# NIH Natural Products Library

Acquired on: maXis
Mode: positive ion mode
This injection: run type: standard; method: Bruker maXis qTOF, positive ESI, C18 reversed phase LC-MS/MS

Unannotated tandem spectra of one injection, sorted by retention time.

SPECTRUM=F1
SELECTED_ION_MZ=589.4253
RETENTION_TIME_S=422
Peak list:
- 184.892 / 145
- 217.106 / 183
- 294.120 / 220
- 332.320 / 164
- 335.076 / 197
- 339.157 / 169
- 419.179 / 155
- 570.334 / 174
- 586.884 / 178
- 589.428 / 999

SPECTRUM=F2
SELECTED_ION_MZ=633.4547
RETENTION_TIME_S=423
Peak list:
- 158.967 / 113
- 184.940 / 113
- 298.894 / 138
- 318.843 / 113
- 391.223 / 131
- 409.360 / 111
- 565.250 / 169
- 585.366 / 116
- 613.327 / 141
- 633.453 / 999

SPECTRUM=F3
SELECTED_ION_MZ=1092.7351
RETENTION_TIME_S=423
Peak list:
- 242.956 / 137
- 350.701 / 94
- 409.149 / 287
- 411.149 / 190
- 475.317 / 90
- 577.336 / 999
- 578.336 / 249
- 579.335 / 488
- 580.335 / 316
- 581.339 / 160

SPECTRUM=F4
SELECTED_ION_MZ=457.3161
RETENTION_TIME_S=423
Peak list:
- 135.003 / 721
- 142.937 / 851
- 197.134 / 703
- 243.957 / 999
- 261.128 / 814
- 295.240 / 925
- 312.312 / 721
- 374.764 / 925
- 389.175 / 814
- 411.311 / 795

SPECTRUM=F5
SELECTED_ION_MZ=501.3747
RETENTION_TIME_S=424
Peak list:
- 165.871 / 57
- 184.897 / 48
- 221.081 / 52
- 226.950 / 76
- 233.046 / 75
- 266.007 / 62
- 283.165 / 51
- 437.808 / 50
- 498.299 / 68
- 501.375 / 999

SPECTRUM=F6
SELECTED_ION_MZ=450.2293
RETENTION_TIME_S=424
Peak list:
- 123.044 / 349
- 167.019 / 548
- 180.013 / 999
- 181.033 / 398
- 193.030 / 530
- 208.007 / 615
- 209.027 / 650
- 222.016 / 455
- 236.038 / 256
- 264.035 / 517

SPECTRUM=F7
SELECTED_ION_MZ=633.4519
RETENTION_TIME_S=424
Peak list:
- 299.176 / 89
- 310.311 / 86
- 444.177 / 89
- 532.967 / 93
- 537.404 / 97
- 584.861 / 127
- 592.544 / 84
- 631.460 / 86
- 631.775 / 82
- 633.454 / 999

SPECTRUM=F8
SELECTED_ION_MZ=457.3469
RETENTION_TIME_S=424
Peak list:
- 113.098 / 55
- 246.084 / 78
- 261.137 / 59
- 267.129 / 64
- 287.232 / 76
- 314.201 / 75
- 374.198 / 69
- 408.277 / 93
- 424.149 / 70
- 457.348 / 999

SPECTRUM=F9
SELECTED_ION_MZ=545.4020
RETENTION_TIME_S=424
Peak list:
- 134.945 / 184
- 137.122 / 209
- 180.951 / 184
- 182.935 / 205
- 190.968 / 205
- 202.975 / 196
- 218.999 / 372
- 240.957 / 188
- 403.140 / 205
- 545.402 / 999

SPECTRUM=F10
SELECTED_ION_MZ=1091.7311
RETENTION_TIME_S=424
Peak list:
- 240.963 / 328
- 321.332 / 105
- 409.145 / 203
- 411.151 / 157
- 537.379 / 187
- 575.437 / 100
- 577.338 / 999
- 578.338 / 540
- 579.339 / 447
- 580.335 / 165

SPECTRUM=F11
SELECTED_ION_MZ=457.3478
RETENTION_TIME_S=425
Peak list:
- 140.145 / 80
- 180.943 / 128
- 184.895 / 78
- 264.882 / 87
- 324.189 / 115
- 330.100 / 121
- 398.707 / 82
- 418.878 / 85
- 446.063 / 82
- 457.352 / 999

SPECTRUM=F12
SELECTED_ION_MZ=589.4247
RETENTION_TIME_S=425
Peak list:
- 184.886 / 999
- 269.254 / 611
- 281.920 / 944
- 282.303 / 980
- 315.136 / 666
- 483.308 / 648
- 488.366 / 740
- 577.750 / 777
- 583.490 / 814
- 587.406 / 648

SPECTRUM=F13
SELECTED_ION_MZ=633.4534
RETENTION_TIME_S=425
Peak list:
- 147.093 / 141
- 195.107 / 130
- 279.839 / 179
- 337.108 / 158
- 386.232 / 232
- 403.190 / 127
- 527.422 / 197
- 537.401 / 208
- 586.822 / 151
- 633.458 / 999

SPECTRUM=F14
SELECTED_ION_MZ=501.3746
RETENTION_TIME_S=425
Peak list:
- 158.972 / 234
- 184.886 / 160
- 195.021 / 177
- 241.770 / 169
- 276.162 / 173
- 322.217 / 177
- 385.165 / 169
- 463.176 / 173
- 464.089 / 164
- 501.378 / 999

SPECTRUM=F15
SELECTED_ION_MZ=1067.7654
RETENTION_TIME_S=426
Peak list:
- 107.967 / 173
- 200.955 / 139
- 313.178 / 151
- 470.353 / 148
- 537.398 / 520
- 551.410 / 236
- 552.408 / 160
- 553.372 / 999
- 554.369 / 245
- 555.373 / 270

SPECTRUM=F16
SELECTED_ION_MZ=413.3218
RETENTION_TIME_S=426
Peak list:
- 209.008 / 238
- 217.109 / 186
- 220.067 / 160
- 276.083 / 217
- 305.085 / 243
- 327.094 / 202
- 371.161 / 176
- 392.847 / 207
- 395.862 / 212
- 413.326 / 999

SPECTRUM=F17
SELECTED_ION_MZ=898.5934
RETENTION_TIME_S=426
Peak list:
- 99.007 / 98
- 249.905 / 98
- 254.713 / 90
- 337.053 / 84
- 385.178 / 90
- 536.898 / 94
- 537.394 / 999
- 538.400 / 563
- 539.408 / 133
- 563.218 / 96

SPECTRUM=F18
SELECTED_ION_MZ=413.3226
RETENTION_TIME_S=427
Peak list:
- 131.084 / 74
- 189.201 / 138
- 210.971 / 151
- 271.899 / 46
- 328.092 / 80
- 328.294 / 28
- 373.143 / 83
- 410.899 / 98
- 411.351 / 80
- 413.324 / 999

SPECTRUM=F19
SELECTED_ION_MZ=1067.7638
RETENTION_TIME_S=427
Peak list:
- 313.175 / 108
- 356.073 / 74
- 537.395 / 150
- 538.399 / 86
- 553.255 / 734
- 553.369 / 999
- 554.258 / 257
- 554.375 / 338
- 555.261 / 87
- 555.364 / 83

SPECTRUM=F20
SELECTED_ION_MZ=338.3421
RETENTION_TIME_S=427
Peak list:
- 121.892 / 738
- 177.159 / 784
- 195.085 / 492
- 225.135 / 615
- 226.119 / 584
- 252.027 / 522
- 294.219 / 553
- 316.172 / 553
- 323.172 / 461
- 336.250 / 999

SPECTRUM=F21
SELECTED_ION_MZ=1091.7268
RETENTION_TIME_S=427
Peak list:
- 202.000 / 140
- 240.971 / 169
- 248.777 / 143
- 409.143 / 260
- 411.147 / 207
- 576.473 / 140
- 577.335 / 999
- 578.333 / 342
- 579.328 / 675
- 580.335 / 345

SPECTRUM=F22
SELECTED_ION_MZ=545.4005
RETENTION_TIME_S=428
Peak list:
- 140.145 / 86
- 156.187 / 86
- 164.936 / 86
- 222.990 / 134
- 230.993 / 89
- 237.003 / 103
- 251.033 / 89
- 263.033 / 111
- 511.824 / 86
- 545.403 / 999

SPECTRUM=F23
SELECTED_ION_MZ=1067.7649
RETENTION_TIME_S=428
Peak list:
- 434.184 / 120
- 537.399 / 126
- 538.395 / 126
- 552.413 / 131
- 553.257 / 999
- 553.373 / 463
- 554.263 / 702
- 554.377 / 192
- 555.258 / 164
- 555.364 / 172

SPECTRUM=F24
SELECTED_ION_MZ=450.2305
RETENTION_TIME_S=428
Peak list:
- 98.985 / 441
- 152.018 / 666
- 180.011 / 999
- 192.934 / 475
- 194.028 / 575
- 203.080 / 425
- 209.024 / 458
- 211.024 / 633
- 222.028 / 666
- 448.302 / 491

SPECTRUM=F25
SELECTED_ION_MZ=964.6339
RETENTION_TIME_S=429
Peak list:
- 164.988 / 216
- 209.026 / 313
- 222.026 / 359
- 223.026 / 419
- 236.037 / 378
- 238.052 / 299
- 264.036 / 999
- 451.311 / 221
- 453.224 / 239
- 715.590 / 276

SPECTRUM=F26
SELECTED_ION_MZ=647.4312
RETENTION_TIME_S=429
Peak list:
- 117.093 / 247
- 243.944 / 300
- 277.178 / 300
- 278.017 / 276
- 537.394 / 447
- 537.425 / 241
- 538.402 / 347
- 577.482 / 259
- 612.923 / 276
- 647.440 / 999

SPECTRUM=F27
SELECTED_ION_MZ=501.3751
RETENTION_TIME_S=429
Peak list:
- 158.959 / 88
- 184.897 / 113
- 201.180 / 135
- 259.038 / 88
- 261.012 / 83
- 267.811 / 103
- 277.092 / 132
- 463.173 / 132
- 482.358 / 105
- 501.373 / 999

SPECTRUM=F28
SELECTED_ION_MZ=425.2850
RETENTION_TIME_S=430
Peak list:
- 162.934 / 338
- 164.985 / 193
- 207.158 / 298
- 237.134 / 258
- 260.125 / 242
- 324.338 / 161
- 376.982 / 81
- 385.175 / 226
- 423.230 / 218
- 425.288 / 999

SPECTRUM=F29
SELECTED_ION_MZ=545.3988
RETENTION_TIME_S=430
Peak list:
- 121.129 / 759
- 159.113 / 759
- 190.970 / 814
- 206.960 / 796
- 217.984 / 851
- 231.965 / 962
- 235.012 / 999
- 252.985 / 759
- 374.297 / 759
- 499.373 / 888

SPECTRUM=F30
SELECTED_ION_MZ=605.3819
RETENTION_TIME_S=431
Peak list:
- 113.026 / 330
- 265.968 / 338
- 296.918 / 390
- 331.141 / 353
- 389.032 / 360
- 466.217 / 368
- 537.391 / 819
- 538.397 / 743
- 569.382 / 338
- 603.403 / 999

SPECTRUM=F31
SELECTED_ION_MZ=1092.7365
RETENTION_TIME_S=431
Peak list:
- 240.962 / 547
- 242.962 / 216
- 262.890 / 162
- 409.149 / 280
- 410.144 / 347
- 411.139 / 449
- 577.336 / 999
- 578.338 / 528
- 579.325 / 636
- 580.343 / 484

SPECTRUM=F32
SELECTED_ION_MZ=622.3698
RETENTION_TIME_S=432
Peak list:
- 197.208 / 557
- 220.993 / 999
- 331.106 / 616
- 387.029 / 581
- 397.728 / 709
- 578.338 / 732
- 579.316 / 755
- 579.349 / 767
- 619.631 / 581
- 620.449 / 732

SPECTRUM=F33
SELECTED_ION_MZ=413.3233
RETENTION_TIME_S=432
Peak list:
- 165.011 / 62
- 169.000 / 66
- 176.148 / 60
- 192.011 / 71
- 260.016 / 60
- 343.894 / 63
- 371.165 / 62
- 378.409 / 65
- 396.408 / 62
- 413.324 / 999

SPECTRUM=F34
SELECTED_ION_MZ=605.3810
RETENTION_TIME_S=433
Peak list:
- 128.953 / 317
- 162.931 / 404
- 220.122 / 349
- 310.314 / 404
- 394.959 / 333
- 537.396 / 999
- 538.407 / 991
- 539.384 / 341
- 603.395 / 817
- 603.421 / 436

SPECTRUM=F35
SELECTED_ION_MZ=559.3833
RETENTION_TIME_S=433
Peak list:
- 122.094 / 215
- 131.070 / 261
- 201.093 / 261
- 226.032 / 279
- 323.944 / 209
- 461.220 / 209
- 512.355 / 209
- 513.369 / 209
- 557.436 / 372
- 559.381 / 999

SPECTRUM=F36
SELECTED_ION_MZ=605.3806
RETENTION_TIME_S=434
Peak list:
- 184.900 / 231
- 186.125 / 240
- 205.946 / 207
- 325.268 / 207
- 405.210 / 269
- 537.397 / 999
- 538.405 / 443
- 540.408 / 221
- 603.407 / 368
- 603.451 / 231

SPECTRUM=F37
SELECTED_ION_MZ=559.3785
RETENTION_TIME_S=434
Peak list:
- 144.875 / 456
- 184.886 / 298
- 208.777 / 237
- 237.125 / 526
- 261.041 / 307
- 269.149 / 342
- 321.285 / 412
- 494.308 / 342
- 540.288 / 298
- 559.381 / 999

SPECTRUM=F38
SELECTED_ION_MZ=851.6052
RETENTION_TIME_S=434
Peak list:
- 225.886 / 393
- 240.234 / 348
- 265.975 / 363
- 337.115 / 393
- 341.191 / 386
- 504.149 / 348
- 537.398 / 999
- 538.404 / 537
- 539.395 / 567
- 539.455 / 416

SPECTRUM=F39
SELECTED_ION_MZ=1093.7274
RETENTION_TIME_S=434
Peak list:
- 240.962 / 457
- 242.962 / 316
- 409.143 / 433
- 410.129 / 351
- 411.136 / 367
- 577.336 / 987
- 578.337 / 855
- 579.331 / 999
- 580.342 / 226
- 661.870 / 226

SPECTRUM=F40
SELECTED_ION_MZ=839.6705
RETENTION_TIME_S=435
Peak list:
- 243.951 / 198
- 260.129 / 206
- 325.274 / 318
- 326.269 / 260
- 337.788 / 194
- 353.281 / 198
- 424.169 / 194
- 444.118 / 244
- 537.393 / 999
- 538.401 / 421

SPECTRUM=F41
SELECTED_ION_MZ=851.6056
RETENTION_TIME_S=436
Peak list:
- 197.978 / 107
- 291.898 / 125
- 329.225 / 107
- 517.414 / 118
- 537.397 / 999
- 538.403 / 310
- 539.399 / 169
- 578.414 / 114
- 839.154 / 107
- 851.596 / 278

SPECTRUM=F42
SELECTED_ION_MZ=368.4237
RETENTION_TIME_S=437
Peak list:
- 135.116 / 135
- 150.101 / 168
- 270.096 / 44
- 284.301 / 139
- 324.321 / 150
- 352.391 / 95
- 356.674 / 18
- 368.427 / 999

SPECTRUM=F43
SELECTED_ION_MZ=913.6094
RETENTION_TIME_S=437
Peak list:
- 156.137 / 75
- 397.217 / 62
- 399.212 / 999
- 400.216 / 180
- 401.216 / 86
- 402.217 / 104
- 402.261 / 66
- 519.316 / 69
- 537.388 / 121
- 537.423 / 68

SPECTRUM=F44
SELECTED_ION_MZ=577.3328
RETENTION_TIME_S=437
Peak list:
- 168.941 / 350
- 170.938 / 377
- 240.961 / 999
- 242.956 / 421
- 267.880 / 342
- 409.143 / 447
- 515.423 / 377
- 533.246 / 350
- 557.977 / 377
- 575.398 / 648

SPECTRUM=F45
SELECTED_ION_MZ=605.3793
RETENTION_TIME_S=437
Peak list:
- 263.969 / 376
- 277.214 / 241
- 386.278 / 314
- 437.995 / 230
- 491.249 / 247
- 492.279 / 258
- 537.394 / 999
- 538.399 / 494
- 585.390 / 241
- 603.405 / 550

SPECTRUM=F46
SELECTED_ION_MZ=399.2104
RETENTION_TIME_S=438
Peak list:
- 121.098 / 565
- 129.070 / 543
- 138.084 / 467
- 156.139 / 999
- 214.061 / 423
- 246.971 / 467
- 258.067 / 434
- 301.086 / 402
- 311.286 / 554
- 375.303 / 358

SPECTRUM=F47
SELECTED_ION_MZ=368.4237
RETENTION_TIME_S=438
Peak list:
- 134.007 / 126
- 140.044 / 161
- 193.158 / 169
- 204.941 / 193
- 212.016 / 142
- 281.052 / 142
- 324.314 / 189
- 325.325 / 130
- 332.218 / 126
- 368.426 / 999

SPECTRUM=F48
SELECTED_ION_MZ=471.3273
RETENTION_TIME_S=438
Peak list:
- 116.051 / 289
- 135.083 / 317
- 137.003 / 267
- 172.117 / 739
- 178.951 / 225
- 216.983 / 267
- 266.943 / 436
- 286.062 / 253
- 322.088 / 246
- 471.327 / 999

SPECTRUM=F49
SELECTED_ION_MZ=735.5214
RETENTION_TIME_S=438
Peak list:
- 121.091 / 210
- 184.075 / 193
- 226.945 / 176
- 476.536 / 184
- 539.404 / 171
- 560.834 / 214
- 701.540 / 219
- 713.004 / 176
- 723.030 / 189
- 735.521 / 999

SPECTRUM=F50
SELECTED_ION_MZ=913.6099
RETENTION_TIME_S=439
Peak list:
- 135.074 / 210
- 156.134 / 214
- 252.099 / 197
- 281.930 / 201
- 360.159 / 222
- 399.212 / 999
- 400.217 / 325
- 402.342 / 193
- 537.393 / 267
- 538.398 / 181

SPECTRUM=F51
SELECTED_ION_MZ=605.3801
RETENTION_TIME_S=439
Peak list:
- 190.121 / 313
- 222.999 / 385
- 286.180 / 313
- 303.144 / 470
- 303.182 / 294
- 310.303 / 313
- 389.221 / 313
- 537.397 / 999
- 538.404 / 561
- 544.803 / 464

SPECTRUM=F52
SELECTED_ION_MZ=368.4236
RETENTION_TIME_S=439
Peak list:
- 127.037 / 140
- 161.039 / 66
- 163.832 / 156
- 187.112 / 180
- 244.196 / 176
- 294.143 / 109
- 318.860 / 172
- 324.325 / 86
- 327.778 / 152
- 368.425 / 999

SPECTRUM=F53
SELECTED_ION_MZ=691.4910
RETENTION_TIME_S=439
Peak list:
- 159.115 / 150
- 309.309 / 150
- 538.403 / 210
- 605.409 / 225
- 605.427 / 168
- 650.912 / 150
- 651.410 / 144
- 655.337 / 171
- 689.526 / 273
- 691.499 / 999

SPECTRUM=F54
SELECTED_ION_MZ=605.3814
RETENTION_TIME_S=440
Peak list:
- 221.003 / 280
- 230.927 / 260
- 401.748 / 335
- 449.263 / 397
- 531.818 / 287
- 537.389 / 999
- 538.393 / 622
- 603.405 / 315
- 603.449 / 554
- 603.523 / 267

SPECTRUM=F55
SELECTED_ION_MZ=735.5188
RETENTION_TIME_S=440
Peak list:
- 134.021 / 759
- 226.955 / 939
- 264.135 / 879
- 275.881 / 879
- 457.849 / 799
- 459.111 / 899
- 538.369 / 779
- 538.410 / 999
- 631.424 / 959
- 681.984 / 999

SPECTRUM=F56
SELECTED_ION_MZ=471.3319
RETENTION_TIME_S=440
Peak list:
- 146.998 / 803
- 159.083 / 999
- 172.111 / 823
- 183.115 / 646
- 184.886 / 862
- 195.040 / 862
- 225.159 / 783
- 267.128 / 646
- 284.808 / 940
- 415.191 / 881

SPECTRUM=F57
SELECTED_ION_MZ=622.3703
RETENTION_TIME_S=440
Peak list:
- 165.154 / 535
- 224.941 / 421
- 232.074 / 508
- 240.961 / 447
- 242.958 / 999
- 537.404 / 990
- 580.421 / 482
- 609.881 / 447
- 619.442 / 692
- 620.442 / 473

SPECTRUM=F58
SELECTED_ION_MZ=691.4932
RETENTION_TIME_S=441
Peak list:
- 117.091 / 142
- 173.081 / 142
- 197.973 / 149
- 281.950 / 159
- 283.111 / 129
- 537.401 / 155
- 539.388 / 172
- 599.360 / 232
- 689.506 / 172
- 691.494 / 999

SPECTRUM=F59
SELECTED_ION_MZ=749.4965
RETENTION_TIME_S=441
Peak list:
- 185.892 / 310
- 280.868 / 288
- 329.243 / 271
- 545.151 / 293
- 709.382 / 288
- 709.398 / 299
- 709.740 / 260
- 710.390 / 339
- 711.357 / 327
- 749.505 / 999

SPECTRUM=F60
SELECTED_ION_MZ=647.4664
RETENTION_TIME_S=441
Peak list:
- 149.103 / 187
- 235.022 / 195
- 529.347 / 174
- 532.126 / 182
- 538.396 / 187
- 559.704 / 209
- 561.402 / 213
- 605.397 / 174
- 645.510 / 195
- 647.466 / 999
